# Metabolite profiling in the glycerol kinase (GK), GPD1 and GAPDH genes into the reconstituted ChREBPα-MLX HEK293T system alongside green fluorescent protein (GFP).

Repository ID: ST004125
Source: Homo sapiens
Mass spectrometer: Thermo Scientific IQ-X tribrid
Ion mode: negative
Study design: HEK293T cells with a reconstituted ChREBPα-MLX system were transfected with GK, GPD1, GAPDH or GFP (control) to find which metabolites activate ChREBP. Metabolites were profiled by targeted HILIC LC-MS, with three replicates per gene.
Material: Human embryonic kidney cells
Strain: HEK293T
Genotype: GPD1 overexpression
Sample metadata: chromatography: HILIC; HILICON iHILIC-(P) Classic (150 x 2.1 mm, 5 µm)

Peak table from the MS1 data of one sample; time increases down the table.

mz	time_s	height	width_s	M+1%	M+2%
140.072	532	4.7e4	11	-	-
214.035	532	2.7e4	9	-	-
261.038	532	2.2e4	9	-	-
184.061	532	1.8e4	36	-	-
454.571	534	6.2e4	8	36	-
241.012	534	3.9e4	9	-	-
348.087	534	2.3e4	8	-	-
525.047	534	2.3e4	6	-	-
476.047	534	2.2e4	6	-	-
382.550	534	1.6e4	8	32	-
910.150	534	1.5e4	9	-	-
254.698	534	1.5e4	6	-	-
259.016	535	9.7e4	8	7	14
481.085	535	6.1e4	8	17	-
86.025	535	4.2e4	8	-	-
147.030	535	4.1e4	17	-	-
356.993	535	3.5e4	8	-	-
465.109	535	3.5e4	8	22	-
341.019	535	3.2e4	9	-	-
144.067	535	2.6e4	60	-	-
443.127	535	2.1e4	8	-	-
112.055	535	1.4e4	20	-	-
128.041	535	1.4e4	36	-	-
308.099	537	1.5e5	8	13	-
243.042	537	9.8e4	9	7	3
174.041	537	9.6e4	23	-	-
221.047	537	5.6e4	8	-	-
188.056	537	5.2e4	8	-	-
449.152	537	4.8e4	8	22	-
535.037	537	3.8e4	8	16	-
179.020	537	3.6e4	9	-	-
445.053	537	2.2e4	6	-	-
221.080	537	1.6e4	8	-	-
391.058	538	3.3e4	6	-	-
270.038	538	3.0e4	8	-	-
258.038	538	1.8e4	14	-	-
241.059	540	1.4e5	8	7	-
489.993	540	6.6e4	9	13	-
511.962	540	2.2e4	8	20	-
128.038	540	2.1e4	25	-	-
223.987	540	2.1e4	8	-	-
476.074	540	1.9e4	6	-	-
274.141	540	1.7e4	11	-	-
246.968	541	7.7e4	8	-	-
336.051	541	5.2e4	8	-	-
150.980	541	5.1e4	8	-	-
268.916	541	4.0e4	8	-	-
459.031	541	4.0e4	6	-	-
429.020	541	2.6e4	6	-	-
416.060	541	2.5e4	6	-	-
341.004	541	2.4e4	8	-	-
228.957	541	2.3e4	8	-	-
266.967	541	2.0e4	8	-	-
324.945	541	1.6e4	6	-	-
319.043	543	1.4e5	9	9	-
345.034	543	1.0e5	8	9	-
325.071	543	5.2e4	8	12	-
435.146	543	2.5e4	6	-	-
565.088	543	2.5e4	9	-	-
603.003	544	6.1e4	9	17	12
587.029	544	4.6e4	8	15	-
200.986	544	3.6e4	11	-	-
700.980	544	2.4e4	9	-	-
591.044	544	2.0e4	9	-	-
685.005	544	1.8e4	9	-	-
141.261	544	1.7e4	8	-	-
96.977	544	1.5e4	20	-	-
265.148	546	8.5e4	19	14	4
441.191	546	2.4e4	8	-	-
480.982	548	2.0e5	9	11	4
502.951	548	5.0e4	8	27	20
250.972	548	4.4e4	8	21	-
96.960	548	3.8e4	13	-	-
150.971	548	2.6e4	8	-	-
158.009	548	2.1e4	11	-	-
209.030	548	1.9e4	8	-	-
401.015	548	1.6e4	9	-	-
272.475	548	1.4e4	8	-	-
149.009	549	1.8e5	8	4	-
118.999	549	1.4e5	8	-	-
102.020	549	8.0e4	37	-	-
184.002	549	5.7e4	8	-	-
316.026	549	4.0e4	8	-	-
76.970	551	1.1e5	13	-	-
113.055	551	3.9e4	74	-	-
75.009	551	3.5e4	16	-	-
191.020	552	1.2e5	42	6	-
289.115	552	4.3e4	8	-	-
172.958	552	2.2e4	25	-	-
330.059	552	1.6e4	9	-	-
362.051	554	1.8e5	8	11	-
116.960	554	1.1e5	43	-	-
115.059	554	3.6e4	319	-	-
103.999	554	1.7e4	22	-	-
194.906	555	1.2e5	9	-	-
76.970	555	1.2e5	23	-	-
205.035	555	6.2e4	17	-	-
536.068	555	5.6e4	8	16	-
154.966	555	5.6e4	19	-	-
272.883	555	2.9e4	9	-	-
